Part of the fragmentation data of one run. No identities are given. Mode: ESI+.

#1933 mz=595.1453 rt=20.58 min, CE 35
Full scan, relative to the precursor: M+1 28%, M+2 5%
[287.046,498]
[291.049,819]
[299.085,223]
[305.105,320]
[317.031,323]
[425.061,734]
[426.089,149]
[427.066,305]
[442.942,999]
[444.055,219]

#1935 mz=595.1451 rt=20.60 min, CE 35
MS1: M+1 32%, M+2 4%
[275.148,166]
[287.092,419]
[291.094,779]
[299.059,160]
[305.041,249]
[317.137,303]
[425.064,564]
[427.148,280]
[442.985,999]
[444.060,183]

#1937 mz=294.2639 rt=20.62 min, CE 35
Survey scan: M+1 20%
[249.001,999]
[250.057,70]

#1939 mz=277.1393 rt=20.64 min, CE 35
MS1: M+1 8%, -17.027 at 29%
[97.997,904]
[260.059,999]
[261.171,55]

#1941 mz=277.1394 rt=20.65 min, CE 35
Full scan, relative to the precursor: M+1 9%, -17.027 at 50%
[98.013,890]
[180.124,59]
[260.055,999]
[261.154,51]

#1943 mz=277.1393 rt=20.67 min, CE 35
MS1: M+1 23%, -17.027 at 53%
[98.014,899]
[180.006,55]
[260.051,999]
[261.069,54]

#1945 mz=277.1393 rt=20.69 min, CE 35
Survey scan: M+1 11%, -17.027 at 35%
[98.057,943]
[162.962,41]
[180.054,54]
[260.016,999]

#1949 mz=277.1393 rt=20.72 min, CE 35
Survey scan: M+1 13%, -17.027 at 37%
[97.969,999]
[180.130,58]
[260.072,954]
[261.179,72]

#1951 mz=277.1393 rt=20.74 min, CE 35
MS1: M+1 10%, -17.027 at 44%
[98.010,999]
[180.069,55]
[260.047,976]
[261.076,57]

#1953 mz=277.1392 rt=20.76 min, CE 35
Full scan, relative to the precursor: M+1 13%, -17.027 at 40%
[98.010,932]
[260.064,999]

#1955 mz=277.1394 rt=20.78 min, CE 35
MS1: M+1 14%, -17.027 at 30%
[98.075,933]
[180.048,41]
[260.027,999]

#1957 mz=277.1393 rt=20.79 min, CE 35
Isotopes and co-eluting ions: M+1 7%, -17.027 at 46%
[98.011,999]
[180.080,43]
[260.049,998]
[261.154,47]

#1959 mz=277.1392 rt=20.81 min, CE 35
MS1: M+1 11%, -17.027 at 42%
[98.053,899]
[259.998,999]

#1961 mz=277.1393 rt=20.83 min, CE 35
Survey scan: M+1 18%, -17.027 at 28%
[98.028,924]
[180.054,42]
[260.084,999]
[261.149,54]

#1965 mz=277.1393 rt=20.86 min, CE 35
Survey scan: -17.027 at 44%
[97.989,887]
[260.054,999]

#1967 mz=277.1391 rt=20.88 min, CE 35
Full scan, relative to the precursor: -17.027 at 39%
[98.020,914]
[260.050,999]

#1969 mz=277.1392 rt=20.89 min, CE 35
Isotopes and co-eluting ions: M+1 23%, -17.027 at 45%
[98.002,950]
[163.024,44]
[260.050,999]
[261.117,50]

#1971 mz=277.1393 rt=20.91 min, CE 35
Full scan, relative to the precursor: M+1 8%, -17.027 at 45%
[97.946,905]
[162.935,45]
[180.021,46]
[260.065,999]
[261.156,49]

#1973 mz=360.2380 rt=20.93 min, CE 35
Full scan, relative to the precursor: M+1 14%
[122.081,84]
[239.122,999]
[240.080,73]

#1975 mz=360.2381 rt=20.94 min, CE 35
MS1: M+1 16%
[122.094,87]
[239.087,999]
[240.133,81]

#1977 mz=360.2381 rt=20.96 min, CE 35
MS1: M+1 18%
[122.114,106]
[239.147,999]
[240.158,70]

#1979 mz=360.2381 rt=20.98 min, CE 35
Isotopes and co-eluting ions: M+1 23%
[122.072,91]
[239.109,999]
[240.224,65]

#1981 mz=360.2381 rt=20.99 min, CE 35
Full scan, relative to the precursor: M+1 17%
[122.031,90]
[239.102,999]
[240.197,82]

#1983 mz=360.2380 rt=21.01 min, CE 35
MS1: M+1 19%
[122.066,90]
[239.113,999]
[240.216,69]

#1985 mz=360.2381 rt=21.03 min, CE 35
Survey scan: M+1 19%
[122.067,98]
[239.050,999]
[240.163,58]

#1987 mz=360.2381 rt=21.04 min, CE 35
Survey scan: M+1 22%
[122.058,95]
[239.129,999]
[240.177,63]

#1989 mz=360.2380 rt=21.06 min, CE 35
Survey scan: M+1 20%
[122.037,93]
[239.078,999]
[240.185,76]

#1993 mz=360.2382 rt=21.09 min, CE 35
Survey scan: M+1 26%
[122.049,88]
[239.067,999]
[240.112,63]

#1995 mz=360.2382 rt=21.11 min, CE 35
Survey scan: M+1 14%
[122.142,94]
[239.073,999]
[240.184,74]

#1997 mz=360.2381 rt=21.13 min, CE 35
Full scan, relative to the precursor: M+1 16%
[122.160,92]
[239.075,999]

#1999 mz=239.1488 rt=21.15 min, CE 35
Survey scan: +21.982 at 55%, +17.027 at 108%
[89.066,400]
[132.998,999]
[134.055,67]
[151.023,97]
[177.016,194]
[195.157,215]

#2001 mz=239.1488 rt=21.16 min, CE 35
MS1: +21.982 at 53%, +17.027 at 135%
[89.025,415]
[133.019,999]
[134.099,65]
[151.193,88]
[176.990,196]
[195.149,221]
[221.085,42]

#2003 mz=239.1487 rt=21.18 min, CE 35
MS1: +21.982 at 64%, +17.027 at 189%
[88.999,383]
[133.007,999]
[134.099,79]
[151.074,104]
[177.092,193]
[195.086,218]
[220.994,47]

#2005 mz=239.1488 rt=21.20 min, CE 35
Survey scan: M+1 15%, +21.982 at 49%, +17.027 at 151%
[88.989,442]
[133.050,999]
[134.010,62]
[151.045,99]
[176.962,202]
[195.031,191]

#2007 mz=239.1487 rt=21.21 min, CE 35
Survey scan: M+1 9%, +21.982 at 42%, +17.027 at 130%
[88.972,480]
[132.990,999]
[134.006,67]
[151.061,92]
[177.038,213]
[195.213,244]

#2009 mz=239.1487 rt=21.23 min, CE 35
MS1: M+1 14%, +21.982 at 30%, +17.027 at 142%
[88.972,382]
[133.029,999]
[133.996,79]
[151.068,90]
[177.071,173]
[195.078,223]

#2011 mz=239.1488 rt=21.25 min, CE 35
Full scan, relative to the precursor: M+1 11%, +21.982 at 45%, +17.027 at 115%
[89.004,391]
[132.977,999]
[134.077,60]
[151.135,62]
[176.955,183]
[195.054,215]

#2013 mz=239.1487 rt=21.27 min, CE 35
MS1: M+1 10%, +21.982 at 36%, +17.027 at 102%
[89.062,404]
[133.039,999]
[134.150,82]
[151.114,88]
[177.012,208]
[195.032,231]

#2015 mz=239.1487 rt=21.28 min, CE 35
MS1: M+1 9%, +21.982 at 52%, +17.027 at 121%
[89.077,419]
[133.025,999]
[134.109,73]
[151.136,77]
[177.130,217]
[195.090,225]

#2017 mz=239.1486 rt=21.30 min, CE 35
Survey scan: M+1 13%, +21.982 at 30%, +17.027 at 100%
[89.081,426]
[133.131,999]
[134.069,77]
[151.077,88]
[177.019,151]
[195.127,263]

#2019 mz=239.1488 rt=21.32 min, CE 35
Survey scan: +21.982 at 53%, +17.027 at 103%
[89.015,430]
[133.035,999]
[134.127,79]
[151.091,90]
[177.019,191]
[195.058,250]

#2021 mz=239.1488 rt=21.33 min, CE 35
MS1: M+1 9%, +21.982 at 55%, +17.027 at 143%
[88.981,384]
[133.049,999]
[134.035,86]
[151.054,84]
[177.146,193]
[195.164,284]

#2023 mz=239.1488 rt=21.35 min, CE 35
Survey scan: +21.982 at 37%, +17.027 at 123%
[88.992,426]
[133.054,999]
[134.089,74]
[151.186,92]
[177.021,216]
[195.057,253]

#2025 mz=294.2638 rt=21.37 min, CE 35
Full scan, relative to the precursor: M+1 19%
[249.025,999]

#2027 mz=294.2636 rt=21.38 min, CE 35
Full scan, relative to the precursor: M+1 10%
[248.992,999]
[249.949,85]

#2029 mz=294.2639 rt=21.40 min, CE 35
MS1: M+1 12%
[249.034,999]
[250.122,88]

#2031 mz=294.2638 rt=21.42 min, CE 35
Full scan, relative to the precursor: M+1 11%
[248.995,999]

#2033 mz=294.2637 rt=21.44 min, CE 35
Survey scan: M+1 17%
[249.074,999]
[250.034,90]

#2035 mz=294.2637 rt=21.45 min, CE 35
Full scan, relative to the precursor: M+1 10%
[249.056,999]
[250.115,84]

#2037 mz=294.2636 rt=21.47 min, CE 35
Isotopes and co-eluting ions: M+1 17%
[249.080,999]
[250.120,74]

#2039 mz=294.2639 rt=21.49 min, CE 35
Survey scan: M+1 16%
[249.050,999]
[250.160,77]

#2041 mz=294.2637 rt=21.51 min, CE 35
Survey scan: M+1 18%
[249.058,999]
[250.154,76]

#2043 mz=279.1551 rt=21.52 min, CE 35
[145.005,159]
[162.884,421]
[180.025,945]
[234.773,170]
[261.247,169]
[262.078,999]
[263.027,47]

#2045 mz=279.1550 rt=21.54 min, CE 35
[145.023,208]
[162.849,432]
[180.036,947]
[181.117,43]
[234.765,187]
[262.116,999]
[263.065,111]

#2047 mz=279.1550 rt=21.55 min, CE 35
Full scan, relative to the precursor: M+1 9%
[144.981,173]
[163.059,376]
[180.018,786]
[234.898,141]
[262.074,999]
[263.019,104]

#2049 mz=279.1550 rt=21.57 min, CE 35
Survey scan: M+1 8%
[145.071,165]
[162.875,400]
[180.007,873]
[234.851,119]
[261.988,999]
[263.133,80]

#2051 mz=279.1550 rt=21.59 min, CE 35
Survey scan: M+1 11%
[144.948,188]
[162.941,380]
[179.990,810]
[181.088,52]
[234.911,137]
[262.032,999]
[263.070,96]

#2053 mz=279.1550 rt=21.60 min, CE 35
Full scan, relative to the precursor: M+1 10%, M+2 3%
[144.940,190]
[162.890,418]
[180.117,823]
[234.889,149]
[262.056,999]
[263.153,83]

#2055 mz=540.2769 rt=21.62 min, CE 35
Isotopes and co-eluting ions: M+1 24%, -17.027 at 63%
[279.092,999]
[349.001,170]
[377.290,775]
[378.145,870]
[379.216,224]
[412.244,266]
[440.874,166]
[486.242,174]
[521.622,372]
[522.237,548]

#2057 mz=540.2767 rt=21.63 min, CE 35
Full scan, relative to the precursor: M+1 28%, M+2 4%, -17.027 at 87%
[278.255,244]
[279.068,778]
[342.141,338]
[378.653,406]
[408.789,999]
[409.937,280]
[412.122,251]
[466.021,228]
[521.108,380]
[522.181,319]

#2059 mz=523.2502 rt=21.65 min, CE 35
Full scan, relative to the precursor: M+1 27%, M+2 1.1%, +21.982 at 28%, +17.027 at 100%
[262.260,958]
[325.035,999]
[348.157,700]
[393.246,641]
[423.737,850]
[436.208,806]
[485.776,713]
[505.124,691]
[506.059,946]
[515.670,663]

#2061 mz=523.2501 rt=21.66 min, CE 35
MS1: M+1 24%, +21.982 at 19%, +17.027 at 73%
[163.035,136]
[324.969,999]
[358.117,56]
[361.261,113]
[394.784,56]
[424.043,632]
[433.158,60]
[444.326,64]
[504.133,75]
[505.814,102]

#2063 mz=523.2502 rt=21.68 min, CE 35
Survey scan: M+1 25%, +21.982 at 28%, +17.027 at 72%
[261.078,194]
[262.799,180]
[324.398,192]
[325.065,641]
[361.318,331]
[402.786,195]
[410.358,999]
[421.753,224]
[423.975,389]
[514.847,324]

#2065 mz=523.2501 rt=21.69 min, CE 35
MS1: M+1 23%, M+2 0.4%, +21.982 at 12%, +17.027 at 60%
[262.137,89]
[324.974,999]
[423.253,160]
[423.952,659]

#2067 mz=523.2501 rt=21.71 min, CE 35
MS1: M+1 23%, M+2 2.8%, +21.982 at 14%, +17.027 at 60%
[262.258,99]
[288.775,59]
[324.940,999]
[423.354,212]
[424.017,602]

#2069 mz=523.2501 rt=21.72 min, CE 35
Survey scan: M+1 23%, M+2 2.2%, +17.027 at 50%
[261.994,138]
[288.859,52]
[324.907,999]
[423.295,207]
[423.950,719]

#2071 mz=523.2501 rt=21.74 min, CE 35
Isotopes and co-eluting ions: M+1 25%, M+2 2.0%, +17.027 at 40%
[261.890,142]
[271.056,41]
[288.992,67]
[324.925,999]
[423.215,112]
[423.929,767]

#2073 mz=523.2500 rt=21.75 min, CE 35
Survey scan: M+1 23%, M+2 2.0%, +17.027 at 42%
[261.851,429]
[288.867,234]
[361.087,999]
[361.716,180]
[392.462,413]
[393.379,412]
[410.040,291]
[504.179,175]
[505.214,366]
[512.763,157]

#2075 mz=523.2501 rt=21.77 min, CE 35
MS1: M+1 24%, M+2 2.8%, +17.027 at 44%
[162.960,62]
[262.083,181]
[324.928,999]
[423.353,261]
[423.995,708]

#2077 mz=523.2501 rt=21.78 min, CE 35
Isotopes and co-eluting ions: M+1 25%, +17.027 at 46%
[262.103,140]
[324.971,999]
[422.961,62]
[423.879,792]

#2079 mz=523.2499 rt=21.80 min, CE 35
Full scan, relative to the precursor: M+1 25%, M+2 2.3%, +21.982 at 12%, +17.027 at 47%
[262.075,109]
[288.903,66]
[324.980,999]
[423.170,212]
[423.979,898]

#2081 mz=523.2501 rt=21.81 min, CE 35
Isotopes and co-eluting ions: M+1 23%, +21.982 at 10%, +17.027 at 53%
[325.143,999]
[361.116,454]
[387.181,143]
[392.759,659]
[405.332,213]
[406.223,170]
[423.683,983]
[424.295,268]
[428.804,363]
[505.394,136]

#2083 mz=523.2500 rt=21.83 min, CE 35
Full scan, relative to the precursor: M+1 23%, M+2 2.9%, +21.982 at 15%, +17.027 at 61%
[262.130,157]
[288.748,42]
[324.922,999]
[423.000,98]
[423.738,996]

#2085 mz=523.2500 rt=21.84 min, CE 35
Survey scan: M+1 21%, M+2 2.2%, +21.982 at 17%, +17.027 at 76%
[162.990,456]
[325.096,999]
[335.952,234]
[360.233,221]
[361.141,279]
[423.513,897]
[424.357,262]
[474.141,301]
[486.064,500]
[506.326,222]

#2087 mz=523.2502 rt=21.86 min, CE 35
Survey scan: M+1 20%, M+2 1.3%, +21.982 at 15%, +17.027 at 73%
[261.767,107]
[270.994,79]
[306.872,73]
[324.976,999]
[342.044,43]
[361.010,41]
[392.886,63]
[424.360,146]
[442.886,100]
[503.404,80]

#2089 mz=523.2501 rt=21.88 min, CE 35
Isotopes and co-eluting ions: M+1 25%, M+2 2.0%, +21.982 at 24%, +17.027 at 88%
[162.976,100]
[325.062,999]
[361.101,103]
[362.423,62]
[423.709,995]
[424.420,66]
[457.419,81]
[484.737,89]
[500.590,56]
[505.319,81]

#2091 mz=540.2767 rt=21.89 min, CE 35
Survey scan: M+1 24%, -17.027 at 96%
[253.073,165]
[262.001,113]
[279.136,999]
[282.121,101]
[346.268,118]
[378.189,157]
[392.079,89]
[410.353,303]
[447.015,80]
[521.871,308]

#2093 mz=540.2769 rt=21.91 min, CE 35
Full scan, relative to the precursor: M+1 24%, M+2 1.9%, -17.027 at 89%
[279.137,999]
[400.493,300]
[408.109,214]
[409.809,395]
[420.997,223]
[502.573,232]
[505.202,160]
[521.189,333]
[522.573,215]
[523.422,271]

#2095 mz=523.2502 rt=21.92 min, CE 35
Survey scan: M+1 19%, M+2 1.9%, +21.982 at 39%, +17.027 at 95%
[324.860,930]
[361.258,810]
[376.285,493]
[376.988,663]
[415.256,619]
[450.088,598]
[481.110,348]
[487.910,999]
[499.577,344]
[505.058,452]

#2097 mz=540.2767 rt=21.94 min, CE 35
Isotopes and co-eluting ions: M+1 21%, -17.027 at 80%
[278.927,528]
[328.087,346]
[400.985,669]
[409.126,504]
[410.127,981]
[453.323,391]
[491.047,352]
[517.670,314]
[522.063,531]
[523.261,999]

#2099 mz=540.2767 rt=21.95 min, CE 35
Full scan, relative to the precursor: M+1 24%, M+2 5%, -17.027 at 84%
[279.346,924]
[347.144,286]
[348.756,338]
[379.044,405]
[400.765,325]
[410.308,588]
[421.271,296]
[521.333,685]
[522.324,999]
[523.326,370]

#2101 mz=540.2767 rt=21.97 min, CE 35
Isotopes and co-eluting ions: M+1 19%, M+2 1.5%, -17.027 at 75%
[279.334,231]
[421.075,252]
[426.132,191]
[439.670,381]
[482.763,203]
[492.352,174]
[522.269,676]
[523.473,999]
[529.949,338]
[530.668,190]

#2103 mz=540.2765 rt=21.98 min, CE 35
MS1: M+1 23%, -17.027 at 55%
[277.986,178]
[283.075,201]
[407.690,307]
[408.773,199]
[409.733,401]
[421.123,170]
[515.569,188]
[521.811,279]
[523.341,999]
[524.357,530]

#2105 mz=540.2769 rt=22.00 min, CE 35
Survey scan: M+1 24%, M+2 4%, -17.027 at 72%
[279.247,312]
[377.108,356]
[409.697,999]
[412.327,211]
[421.000,290]
[465.763,229]
[495.374,638]
[521.191,899]
[522.080,354]
[523.539,476]

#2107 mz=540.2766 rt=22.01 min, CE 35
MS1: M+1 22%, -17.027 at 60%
[346.209,999]
[382.151,406]
[408.032,901]
[408.948,577]
[420.024,353]
[518.624,369]
[521.491,664]
[522.156,512]
[523.089,658]
[530.098,648]

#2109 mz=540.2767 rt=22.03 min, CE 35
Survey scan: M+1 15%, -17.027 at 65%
[345.986,394]
[408.889,999]
[410.186,558]
[440.909,393]
[450.304,432]
[493.993,403]
[495.107,517]
[513.552,565]
[522.623,396]
[523.629,629]

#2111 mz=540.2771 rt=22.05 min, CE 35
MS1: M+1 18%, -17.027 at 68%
[279.112,457]
[345.982,373]
[409.203,335]
[418.472,414]
[420.931,242]
[490.135,320]
[505.929,346]
[518.462,344]
[519.845,569]
[521.378,999]

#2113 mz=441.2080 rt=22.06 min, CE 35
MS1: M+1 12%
[324.860,999]
[423.941,52]

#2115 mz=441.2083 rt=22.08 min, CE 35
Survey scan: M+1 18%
[324.886,999]

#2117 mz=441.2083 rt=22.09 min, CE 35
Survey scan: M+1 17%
[324.832,999]
[423.936,78]

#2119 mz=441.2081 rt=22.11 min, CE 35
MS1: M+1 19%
[324.908,999]
[424.124,46]

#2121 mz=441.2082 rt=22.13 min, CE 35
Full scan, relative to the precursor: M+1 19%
[324.872,999]

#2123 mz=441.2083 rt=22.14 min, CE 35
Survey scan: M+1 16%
[324.874,999]
[423.655,58]

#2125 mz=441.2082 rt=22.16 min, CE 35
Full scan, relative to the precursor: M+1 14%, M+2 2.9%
[324.840,999]
[423.805,75]

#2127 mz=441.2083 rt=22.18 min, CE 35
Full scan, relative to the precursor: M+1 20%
[324.832,999]
[423.980,92]

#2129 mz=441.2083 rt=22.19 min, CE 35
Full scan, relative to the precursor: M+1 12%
[324.855,999]
[423.735,121]

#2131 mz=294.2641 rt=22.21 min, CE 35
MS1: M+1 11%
[249.062,999]
[250.049,83]

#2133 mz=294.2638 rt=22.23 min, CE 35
[249.070,999]
[250.122,43]

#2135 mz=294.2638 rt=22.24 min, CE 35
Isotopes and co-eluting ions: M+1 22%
[249.006,999]
[250.047,113]

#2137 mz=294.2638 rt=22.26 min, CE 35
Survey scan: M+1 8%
[249.046,999]
[250.031,94]

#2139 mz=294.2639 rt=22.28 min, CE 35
[249.079,999]
[250.166,78]

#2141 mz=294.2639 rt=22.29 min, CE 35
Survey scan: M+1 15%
[249.061,999]
[250.074,103]

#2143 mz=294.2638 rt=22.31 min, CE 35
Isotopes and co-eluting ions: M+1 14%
[249.036,999]
[250.183,77]

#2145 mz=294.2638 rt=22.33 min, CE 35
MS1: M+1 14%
[249.020,999]
[250.113,96]

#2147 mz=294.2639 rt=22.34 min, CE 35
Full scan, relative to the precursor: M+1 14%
[249.059,999]
[250.044,50]

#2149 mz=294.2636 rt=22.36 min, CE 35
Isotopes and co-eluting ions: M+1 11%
[249.033,999]
[250.081,84]

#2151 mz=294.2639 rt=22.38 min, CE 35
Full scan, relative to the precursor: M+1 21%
[249.029,999]
[250.032,90]

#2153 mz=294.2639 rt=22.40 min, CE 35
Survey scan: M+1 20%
[249.050,999]
[250.054,83]

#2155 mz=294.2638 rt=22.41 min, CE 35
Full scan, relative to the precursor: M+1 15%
[249.061,999]
[250.163,79]

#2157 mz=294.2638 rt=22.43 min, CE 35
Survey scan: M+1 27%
[249.004,999]
[250.033,95]

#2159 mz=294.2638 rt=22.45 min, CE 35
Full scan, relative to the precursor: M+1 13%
[249.043,999]
[250.103,91]

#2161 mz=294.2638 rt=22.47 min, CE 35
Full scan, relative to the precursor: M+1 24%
[248.997,999]
[250.002,106]

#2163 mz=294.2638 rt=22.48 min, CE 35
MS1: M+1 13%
[249.041,999]

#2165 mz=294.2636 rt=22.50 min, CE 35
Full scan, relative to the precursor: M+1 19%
[249.010,999]
[250.124,86]

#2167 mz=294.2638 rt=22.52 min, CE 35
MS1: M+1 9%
[249.060,999]
[250.073,70]

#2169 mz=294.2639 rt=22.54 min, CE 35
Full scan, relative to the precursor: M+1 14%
[249.064,999]
[250.076,94]

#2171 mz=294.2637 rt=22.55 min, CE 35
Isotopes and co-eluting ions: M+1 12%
[248.991,999]
[249.996,76]

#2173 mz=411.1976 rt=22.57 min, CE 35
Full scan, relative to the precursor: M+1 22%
[232.169,63]
[294.951,926]
[393.983,999]

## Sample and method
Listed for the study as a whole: Lotus japonicus, blank sample
MS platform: LTQ-FT (Thermo Fisher Scientific)
Run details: tissue: flower; ecotype: MG-20; organism: Lotus japonicus
Data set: Lotus japonicus flower metabolite analysis
